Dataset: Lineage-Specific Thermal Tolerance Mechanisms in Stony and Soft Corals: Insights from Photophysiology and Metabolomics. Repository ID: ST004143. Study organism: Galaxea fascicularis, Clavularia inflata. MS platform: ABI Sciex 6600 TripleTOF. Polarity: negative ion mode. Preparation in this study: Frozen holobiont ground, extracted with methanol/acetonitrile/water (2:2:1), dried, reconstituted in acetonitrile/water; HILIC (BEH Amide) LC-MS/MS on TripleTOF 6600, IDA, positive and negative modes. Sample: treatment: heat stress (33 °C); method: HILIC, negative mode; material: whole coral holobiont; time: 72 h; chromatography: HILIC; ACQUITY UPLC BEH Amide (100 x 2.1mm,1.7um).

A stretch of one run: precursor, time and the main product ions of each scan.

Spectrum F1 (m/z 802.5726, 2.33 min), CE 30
279.2298, 4
727.5463, 3
728.5630, 100
742.5531, 2
750.5277, 3
750.5571, 3
752.5579, 30
784.5334, 2
784.5596, 3
802.5627, 22

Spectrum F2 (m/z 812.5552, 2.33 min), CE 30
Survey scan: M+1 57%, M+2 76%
275.2046, 4
738.5072, 100
752.5583, 18

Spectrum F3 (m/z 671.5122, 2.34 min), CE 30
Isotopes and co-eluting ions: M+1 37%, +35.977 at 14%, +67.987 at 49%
436.2895, 7
671.5126, 100

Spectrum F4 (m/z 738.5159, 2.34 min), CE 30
255.2308, 4
273.2117, 1
275.1994, 6
303.2317, 7
317.2115, 2
319.2254, 2
378.2359, 1
437.2661, 1
452.3060, 1
500.2609, 1
671.5278, 2
738.5208, 100

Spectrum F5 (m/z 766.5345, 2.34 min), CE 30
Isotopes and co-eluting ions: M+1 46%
283.2719, 1
301.2164, 1
303.2395, 3
317.2136, 3
319.2245, 2
331.2612, 1
464.2984, 1
508.3424, 1
690.5365, 1
692.4587, 1
716.5327, 2
764.5132, 1
764.5424, 3
766.5400, 100

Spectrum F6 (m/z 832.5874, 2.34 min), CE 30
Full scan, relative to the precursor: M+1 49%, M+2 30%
301.2188, 5
711.5229, 2
712.5337, 2
713.5007, 2
744.4486, 3
744.4886, 2
757.5876, 6
758.5961, 83
770.5914, 2
780.5898, 3
800.5473, 8
814.5944, 3
832.5798, 100

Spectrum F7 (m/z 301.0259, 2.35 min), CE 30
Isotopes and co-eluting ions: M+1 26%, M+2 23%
59.0126, 14
61.9901, 15
97.0175, 9
121.0304, 36
141.0094, 22
159.0177, 100
175.0006, 62
225.0679, 84
248.9820, 15

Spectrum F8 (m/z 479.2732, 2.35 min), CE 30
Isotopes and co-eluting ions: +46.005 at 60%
282.2492, 9
283.2675, 65
419.2536, 7
461.2647, 8
479.2715, 100

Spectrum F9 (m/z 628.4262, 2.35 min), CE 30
267.2774, 2
329.2505, 2
403.2592, 10
436.2762, 23
437.2840, 4
508.3408, 9
628.4262, 100

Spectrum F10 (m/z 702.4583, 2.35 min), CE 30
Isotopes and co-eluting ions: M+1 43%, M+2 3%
141.0172, 11
218.0985, 4
236.1139, 8
253.2141, 14
256.2327, 5
283.1540, 7
409.3065, 50
583.3651, 5
628.3398, 17
628.4167, 100

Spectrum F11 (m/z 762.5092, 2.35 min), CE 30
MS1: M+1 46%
201.0197, 1
239.2007, 1
255.2408, 1
315.2022, 6
317.2122, 9
327.2420, 3
462.2976, 1
464.3052, 3
628.3504, 2
688.4263, 4
688.4957, 11
688.5415, 11
702.5531, 3
762.5114, 100

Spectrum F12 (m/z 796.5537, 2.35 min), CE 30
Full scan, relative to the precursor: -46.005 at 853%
301.2175, 7
332.2638, 11
333.2655, 20
347.2301, 8
349.2737, 18
462.2885, 7
722.4987, 91
722.5229, 100
762.4938, 15
762.5190, 19
764.5012, 11
764.5362, 6
778.5044, 65
778.5396, 6

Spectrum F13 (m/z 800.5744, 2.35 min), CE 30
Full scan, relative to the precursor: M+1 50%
277.2141, 3
726.5468, 100
750.5516, 4
800.5750, 11

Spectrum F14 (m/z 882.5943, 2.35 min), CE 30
724.5269, 5
726.5693, 3
737.4925, 6
770.5658, 29
788.5281, 3
788.5797, 6
790.5593, 12
804.5718, 6
808.5203, 12
808.5699, 16
808.6195, 100
808.6498, 35
812.5748, 5
844.6304, 5

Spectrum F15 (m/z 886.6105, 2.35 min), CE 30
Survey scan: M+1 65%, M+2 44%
141.0206, 10
359.2486, 9
749.5034, 9
750.5315, 12
788.5794, 9
792.5781, 14
792.6073, 14
794.5400, 9
794.5751, 78
808.5749, 9
808.6027, 44
812.5798, 99
854.6272, 13
886.6207, 100

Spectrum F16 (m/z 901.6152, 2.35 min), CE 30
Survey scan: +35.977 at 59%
61.9917, 3
721.4979, 28
723.5105, 4
725.5370, 6
807.5922, 11
812.5855, 3
827.5529, 14
827.5740, 18
827.6357, 7
901.6258, 100

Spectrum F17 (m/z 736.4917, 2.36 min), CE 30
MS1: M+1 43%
177.0887, 1
273.2205, 2
303.2284, 3
317.2111, 18
436.2821, 4
450.2984, 1
500.2596, 1
531.1667, 1
531.1939, 1
607.2022, 1
662.4664, 4
736.4985, 100

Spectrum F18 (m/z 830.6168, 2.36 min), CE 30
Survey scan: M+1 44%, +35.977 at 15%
307.2622, 3
709.5098, 2
740.5237, 3
755.5765, 2
756.5895, 100
780.5930, 3
830.6119, 17

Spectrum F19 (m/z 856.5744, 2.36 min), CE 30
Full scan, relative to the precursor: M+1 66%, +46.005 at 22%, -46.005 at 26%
315.1994, 7
329.2102, 3
466.3335, 4
735.5236, 2
756.5814, 3
762.5500, 7
764.5240, 33
778.5372, 10
781.5941, 5
782.5996, 100
794.5959, 4
796.5558, 3
830.6210, 2
856.5696, 3

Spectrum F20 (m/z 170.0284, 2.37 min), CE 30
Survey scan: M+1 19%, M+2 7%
98.9567, 100

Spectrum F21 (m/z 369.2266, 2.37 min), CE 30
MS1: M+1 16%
61.9934, 100
83.0496, 58

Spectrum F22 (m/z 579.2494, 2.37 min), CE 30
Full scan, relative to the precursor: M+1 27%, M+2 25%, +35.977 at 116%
142.0537, 100
579.2562, 67

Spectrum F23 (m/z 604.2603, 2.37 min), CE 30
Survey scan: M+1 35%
61.9889, 100

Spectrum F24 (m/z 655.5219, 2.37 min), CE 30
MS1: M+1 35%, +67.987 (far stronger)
59.0197, 54
102.0556, 100
275.1999, 70
464.3086, 91

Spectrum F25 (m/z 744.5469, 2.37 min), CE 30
253.2305, 3
281.2453, 22
293.1731, 6
297.1721, 8
325.1854, 3
325.2034, 11
436.2795, 6
480.3094, 8
680.9516, 14
744.5425, 100

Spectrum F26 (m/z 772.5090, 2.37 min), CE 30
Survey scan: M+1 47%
249.1870, 1
293.1827, 3
325.1985, 6
698.5040, 2
698.5324, 4
744.4871, 1
744.5330, 1
772.5134, 100

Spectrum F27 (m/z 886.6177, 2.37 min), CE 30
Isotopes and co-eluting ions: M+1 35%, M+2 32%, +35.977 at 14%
345.2374, 14
359.2607, 26
697.4743, 14
744.5507, 100
749.5010, 28
792.5977, 38
794.5545, 53
794.5784, 63
808.5978, 37
812.5574, 40
812.5853, 84
818.6226, 33
826.5576, 11
886.6124, 65

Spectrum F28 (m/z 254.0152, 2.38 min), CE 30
59.0142, 32
59.0234, 6
61.9902, 100
96.9597, 52
180.0292, 21
180.0404, 69
222.8441, 10
223.0505, 7
223.2758, 5
225.0252, 11
225.2807, 19
227.0841, 2
227.2226, 5
227.2374, 10

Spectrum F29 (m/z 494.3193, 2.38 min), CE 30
78.9597, 4
174.0107, 13
210.0118, 11
283.2640, 84
423.2890, 20
494.3167, 100

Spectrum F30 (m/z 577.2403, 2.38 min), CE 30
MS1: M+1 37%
253.1021, 100
305.1837, 37

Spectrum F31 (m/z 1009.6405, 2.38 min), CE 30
168.0298, 12
242.0614, 12
301.2202, 36
327.2323, 31
397.1342, 11
681.3333, 34
699.3694, 35
707.3738, 35
752.5526, 44
826.5635, 16
826.5970, 100
860.6036, 47
860.6188, 77
1009.6297, 36

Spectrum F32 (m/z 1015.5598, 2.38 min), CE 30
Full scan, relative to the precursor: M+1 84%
273.1898, 7
301.2156, 11
379.1214, 5
397.1364, 16
415.1487, 6
653.3201, 13
671.3357, 4
681.3549, 12
699.3585, 100
832.5861, 13
832.6298, 8
955.5187, 13
955.5438, 16
955.5721, 7

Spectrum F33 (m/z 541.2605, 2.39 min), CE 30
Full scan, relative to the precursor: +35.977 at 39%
101.0264, 11
119.0366, 5
134.0397, 3
151.0710, 5
165.1214, 21
179.0530, 3
243.1716, 35
253.0894, 72
287.1505, 22
305.1749, 100
388.1355, 23
467.3273, 9
527.2463, 65
541.2634, 15

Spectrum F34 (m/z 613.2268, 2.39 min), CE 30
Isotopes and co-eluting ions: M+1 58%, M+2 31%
281.2567, 1
283.2544, 2
508.3459, 1
537.1788, 1
537.2045, 3
537.2228, 8
555.3044, 4
581.1964, 4
581.2094, 3
613.2275, 100

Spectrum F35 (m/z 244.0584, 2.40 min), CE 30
59.0159, 22
60.9946, 20
61.9901, 22
63.9934, 9
79.9562, 16
95.9518, 100
96.9603, 49
98.9550, 47
122.9758, 21
123.9817, 11
152.0014, 25
167.0267, 6
168.0332, 9
170.0327, 89

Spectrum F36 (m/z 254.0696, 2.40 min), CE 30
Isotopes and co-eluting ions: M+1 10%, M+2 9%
59.0139, 71
61.9884, 100
96.9595, 58
180.0323, 97

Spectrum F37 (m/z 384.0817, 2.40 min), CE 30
59.0139, 38
61.9890, 8
157.0327, 9
201.0235, 100
348.2581, 14

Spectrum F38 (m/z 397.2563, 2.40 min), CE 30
59.0152, 96
79.9560, 6
137.0910, 17
155.0694, 36
155.1023, 80
173.0780, 9
183.0940, 10
202.0327, 76
276.9458, 54
397.2610, 100

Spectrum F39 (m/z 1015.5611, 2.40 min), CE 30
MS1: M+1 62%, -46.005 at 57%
273.1872, 4
301.2130, 9
379.1284, 4
397.1327, 20
415.1382, 3
415.1563, 4
653.3164, 6
671.3206, 2
681.3518, 9
699.3566, 100
832.5637, 11
832.5965, 4
955.5425, 35
1015.5616, 5

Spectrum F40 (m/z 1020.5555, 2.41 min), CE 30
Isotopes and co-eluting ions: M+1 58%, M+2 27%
61.9890, 49
379.1308, 3
397.1338, 5
657.3425, 4
681.3523, 3
682.3403, 5
683.3472, 4
684.3721, 4
699.3581, 4
955.5538, 2
959.5714, 4
960.5648, 18
960.6112, 4
1020.5557, 100

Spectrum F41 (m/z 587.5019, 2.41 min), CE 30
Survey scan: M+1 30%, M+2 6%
255.2283, 99
283.2606, 46
283.2769, 8
303.2374, 16
321.2490, 16
331.2620, 100
349.2791, 17
494.3687, 25
587.5015, 39

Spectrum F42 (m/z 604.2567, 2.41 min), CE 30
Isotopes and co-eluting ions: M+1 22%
61.9876, 100
253.0923, 31
254.1089, 8
308.1979, 23
544.2820, 25

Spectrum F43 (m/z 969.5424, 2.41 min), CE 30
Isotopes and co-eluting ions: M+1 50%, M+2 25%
275.2029, 22
287.2018, 27
301.2140, 14
379.1218, 34
397.1371, 26
633.3463, 55
655.2900, 14
655.3394, 45
681.3508, 21
699.3786, 9
738.5187, 20
786.5515, 9
909.5497, 100
909.6285, 20

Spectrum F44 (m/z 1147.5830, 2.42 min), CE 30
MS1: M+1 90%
655.3187, 1
681.3553, 1
957.5332, 1
957.5653, 1
1129.5886, 1
1147.5936, 100

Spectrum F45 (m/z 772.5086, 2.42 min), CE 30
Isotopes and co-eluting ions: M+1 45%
293.1672, 1
325.2041, 7
464.3027, 1
690.4689, 1
690.5026, 1
754.4802, 1
770.0629, 1
772.5145, 100

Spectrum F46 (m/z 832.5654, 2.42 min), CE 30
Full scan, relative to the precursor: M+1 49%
325.1958, 1
345.2488, 1
363.2648, 1
413.2905, 1
436.2794, 1
686.4324, 1
744.4814, 4
757.5936, 1
758.5732, 1
758.6086, 3
780.6259, 1
800.5470, 13
814.5824, 1
832.5734, 100

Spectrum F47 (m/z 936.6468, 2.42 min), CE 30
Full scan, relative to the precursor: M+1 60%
222.0529, 6
302.2210, 4
365.2671, 9
448.3022, 7
589.3995, 12
633.4716, 8
634.3307, 9
675.3403, 7
774.5284, 90
814.6027, 47
846.6249, 77
862.6201, 100
876.6376, 100
936.6561, 50

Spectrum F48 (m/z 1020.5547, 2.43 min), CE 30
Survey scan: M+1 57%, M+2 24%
61.9886, 46
277.2159, 2
301.2124, 2
657.3407, 4
658.3400, 2
676.3594, 2
682.3429, 4
683.3522, 3
700.3602, 2
701.3692, 2
702.3785, 2
959.5253, 2
960.5675, 17
1020.5597, 100

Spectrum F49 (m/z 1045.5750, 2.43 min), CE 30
87.0073, 16
327.2305, 7
380.1354, 3
655.3367, 6
657.3384, 4
709.3822, 3
862.6369, 10
957.5405, 3
957.5775, 4
960.5754, 4
984.5792, 6
985.5718, 19
1020.5475, 7
1045.5784, 100

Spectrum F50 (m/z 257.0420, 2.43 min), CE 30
61.9892, 100
83.0526, 9
96.9606, 10

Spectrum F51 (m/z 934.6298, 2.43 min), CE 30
275.1978, 26
379.1191, 29
398.1417, 28
399.1324, 23
751.5670, 22
772.5134, 100
772.5571, 23
782.5352, 41
842.5732, 36
860.5701, 19
860.6019, 46
860.6325, 43
874.5972, 58
874.6276, 41

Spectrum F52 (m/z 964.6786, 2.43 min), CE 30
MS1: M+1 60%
161.0457, 4
222.0552, 8
476.3476, 12
700.4734, 5
772.5104, 5
802.5693, 59
842.6023, 11
842.6316, 28
845.5759, 6
874.6595, 48
890.6447, 100
904.6263, 8
904.6742, 57
964.6890, 68

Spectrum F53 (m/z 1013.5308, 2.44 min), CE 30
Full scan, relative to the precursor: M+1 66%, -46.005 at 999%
695.3456, 9
830.5832, 28
953.5015, 25
953.5287, 22
1013.5424, 100

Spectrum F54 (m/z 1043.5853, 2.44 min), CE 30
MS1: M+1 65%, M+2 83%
275.2032, 9
301.2157, 5
327.2342, 27
379.1298, 9
397.1345, 13
655.3352, 38
673.3455, 18
681.3586, 14
699.3624, 9
707.3566, 20
725.3712, 11
860.6042, 45
957.5576, 15
983.5826, 100

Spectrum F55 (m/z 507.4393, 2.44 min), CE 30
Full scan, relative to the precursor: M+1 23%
61.9872, 4
223.1702, 16
241.1815, 6
255.2243, 12
265.2536, 65
279.2382, 18
283.2614, 100
283.2902, 18
311.2841, 6

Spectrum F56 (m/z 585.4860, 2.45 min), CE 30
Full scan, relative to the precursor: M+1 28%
61.9907, 4
168.0394, 15
253.2205, 54
255.2410, 100
281.2431, 67
283.2536, 38
283.2678, 10
303.2301, 40

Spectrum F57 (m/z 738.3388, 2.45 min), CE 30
535.4543, 2
535.4757, 6
555.2828, 100
664.4782, 2

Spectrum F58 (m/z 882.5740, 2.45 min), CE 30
800.5143, 8
804.5175, 16
808.5531, 96
808.5932, 26
808.6277, 100
823.5875, 8
882.5652, 50

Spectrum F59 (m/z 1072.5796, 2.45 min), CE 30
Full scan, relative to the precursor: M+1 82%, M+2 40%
61.9884, 13
87.0060, 5
327.2291, 4
1012.5892, 16
1072.5793, 100

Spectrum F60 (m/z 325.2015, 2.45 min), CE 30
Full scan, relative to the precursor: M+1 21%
59.0116, 9
59.0170, 19
61.9879, 19
85.0281, 57
248.9821, 97
325.1976, 100

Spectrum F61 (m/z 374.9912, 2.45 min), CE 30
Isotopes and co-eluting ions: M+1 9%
59.0146, 34
71.0122, 6
137.0623, 3
149.1001, 3
156.9800, 15
164.0710, 9
173.0136, 9
217.0004, 100

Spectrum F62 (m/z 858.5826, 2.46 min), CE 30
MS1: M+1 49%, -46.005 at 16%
656.4185, 2
770.4941, 4
784.5468, 77
784.6154, 2
826.5670, 15
858.5835, 100

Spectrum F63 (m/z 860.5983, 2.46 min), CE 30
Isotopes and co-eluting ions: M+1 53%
363.2547, 1
364.1929, 1
413.2941, 1
446.3016, 1
464.3180, 1
772.5208, 5
786.5527, 2
828.5753, 12
857.8625, 1
860.6038, 100

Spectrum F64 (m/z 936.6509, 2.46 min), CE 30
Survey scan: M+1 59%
365.2661, 4
448.3192, 22
466.3300, 4
476.3621, 6
589.4180, 5
633.4725, 9
672.4279, 3
774.5292, 96
814.5959, 49
846.6321, 45
862.6206, 100
862.6735, 6
876.6362, 63
936.6586, 61

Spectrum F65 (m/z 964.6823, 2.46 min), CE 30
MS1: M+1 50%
392.2184, 6
476.3520, 10
494.3500, 6
661.5131, 15
700.4683, 5
802.5545, 75
842.6151, 28
842.6555, 13
874.6599, 47
876.6229, 5
890.6454, 72
890.6864, 31
904.6573, 100
964.6898, 65

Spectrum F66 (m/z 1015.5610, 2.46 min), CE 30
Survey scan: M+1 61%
273.1822, 5
301.2143, 13
379.1209, 4
397.1322, 26
415.1421, 7
653.3179, 6
671.3283, 4
681.3200, 3
681.3535, 12
699.3605, 100
832.5519, 6
832.5739, 13
955.5477, 31

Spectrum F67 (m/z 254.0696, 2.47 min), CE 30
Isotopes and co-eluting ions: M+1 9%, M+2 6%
59.0143, 85
61.9882, 21
96.9598, 86
180.0326, 100

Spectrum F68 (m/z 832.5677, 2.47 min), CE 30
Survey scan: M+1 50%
363.2534, 1
413.2874, 1
418.2675, 1
436.2796, 1
630.4139, 1
744.4875, 9
800.5453, 19
832.5751, 100

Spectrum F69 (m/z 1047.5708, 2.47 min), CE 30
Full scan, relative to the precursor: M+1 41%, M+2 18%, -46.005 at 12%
61.9880, 2
397.1300, 1
658.3524, 1
864.6359, 1
987.6013, 2
1044.2109, 1
1047.5734, 100

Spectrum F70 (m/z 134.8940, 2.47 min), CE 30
97.9347, 11
99.9270, 100
134.8957, 52

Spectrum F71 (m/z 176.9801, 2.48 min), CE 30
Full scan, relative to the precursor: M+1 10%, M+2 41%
59.0152, 100
71.0122, 69
87.0103, 76

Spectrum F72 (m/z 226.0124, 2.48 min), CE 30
41.9992, 76
43.0202, 16
57.9781, 71
84.0103, 57
92.0478, 47
94.0670, 48
102.0182, 100
142.9965, 89

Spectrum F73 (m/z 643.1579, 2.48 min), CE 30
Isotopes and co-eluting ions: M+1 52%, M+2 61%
503.1672, 10
531.1613, 100
535.1801, 7
563.1902, 19
607.1458, 6
607.1722, 25
607.1934, 50
627.2153, 7

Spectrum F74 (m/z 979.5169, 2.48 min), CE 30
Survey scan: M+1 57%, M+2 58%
287.1974, 2
531.1605, 1
685.3582, 1
889.6385, 1
905.6635, 1
919.5300, 1
919.6500, 2
932.5287, 6
933.5425, 1
979.5143, 100

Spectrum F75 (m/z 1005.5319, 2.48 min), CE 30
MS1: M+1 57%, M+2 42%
379.1172, 1
397.1249, 1
681.3320, 2
682.3570, 1
685.3497, 1
945.5546, 2
958.5507, 3
958.6111, 1
969.5673, 2
979.4896, 1
1005.5381, 100

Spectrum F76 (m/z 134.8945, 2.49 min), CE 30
99.9251, 100
134.8954, 32

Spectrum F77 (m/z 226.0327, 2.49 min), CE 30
42.0004, 16
59.0121, 22
94.0604, 28
94.0679, 9
99.0140, 10
102.0186, 59
130.0166, 100
142.9998, 93

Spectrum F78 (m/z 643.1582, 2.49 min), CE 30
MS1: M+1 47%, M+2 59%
494.3456, 3
503.1833, 3
505.1795, 4
531.1702, 100
531.2209, 2
563.1631, 5
563.2069, 4
607.1830, 43
643.1581, 70

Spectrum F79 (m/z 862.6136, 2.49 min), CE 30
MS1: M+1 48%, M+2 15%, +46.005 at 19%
363.2602, 1
413.3015, 1
448.3169, 3
462.2950, 1
466.3469, 1
591.4346, 1
644.4189, 1
774.5224, 7
812.5776, 7
830.5723, 11
830.6086, 3
830.6391, 1
859.8583, 1
862.6243, 100

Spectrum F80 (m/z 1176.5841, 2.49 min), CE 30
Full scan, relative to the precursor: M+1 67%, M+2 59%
168.0340, 5
218.0264, 16
830.5811, 6
862.6168, 6
993.5374, 100

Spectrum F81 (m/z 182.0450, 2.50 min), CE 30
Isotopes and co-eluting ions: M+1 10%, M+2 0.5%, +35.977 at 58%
61.9868, 41
94.0652, 100

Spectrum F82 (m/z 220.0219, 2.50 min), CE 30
59.0157, 4
95.9507, 4
96.9592, 100
98.9576, 15
168.0350, 62
170.0321, 6

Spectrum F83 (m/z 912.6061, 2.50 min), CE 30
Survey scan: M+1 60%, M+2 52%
769.5396, 2
774.5297, 5
828.6160, 19
830.5818, 5
830.6089, 3
842.5112, 5
844.4783, 3
844.4980, 5
853.5372, 2
859.8519, 3
862.6165, 100
862.7165, 2
912.6063, 34

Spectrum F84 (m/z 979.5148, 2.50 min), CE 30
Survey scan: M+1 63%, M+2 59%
379.1236, 1
932.5613, 2
933.5550, 2
943.5417, 1
945.5031, 1
945.5463, 7
976.4026, 1
979.5219, 100

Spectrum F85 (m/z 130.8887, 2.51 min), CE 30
130.8889, 100

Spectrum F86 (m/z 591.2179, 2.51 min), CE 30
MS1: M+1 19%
198.0328, 100

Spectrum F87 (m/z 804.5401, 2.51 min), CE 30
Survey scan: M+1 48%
255.1624, 3
335.2136, 3
385.2651, 2
575.4059, 2
716.4512, 7
730.5859, 6
744.2482, 2
752.5237, 3
752.5599, 8
754.5670, 12
772.5127, 17
786.5795, 4
801.9629, 3
804.5400, 100

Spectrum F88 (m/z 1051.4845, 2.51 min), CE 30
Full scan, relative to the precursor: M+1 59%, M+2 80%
92.9276, 3
993.5413, 100

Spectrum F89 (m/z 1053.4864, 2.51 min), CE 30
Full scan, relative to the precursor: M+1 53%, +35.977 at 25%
92.9298, 19
94.9262, 23
96.9236, 5
993.5122, 26
1015.4717, 5
1015.5080, 89
1017.4974, 100

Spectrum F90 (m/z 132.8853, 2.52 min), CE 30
97.9291, 100

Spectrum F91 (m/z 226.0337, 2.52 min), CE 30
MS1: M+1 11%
41.9973, 24
57.9777, 38
94.0692, 60
102.0172, 100
134.0471, 29
142.9991, 74
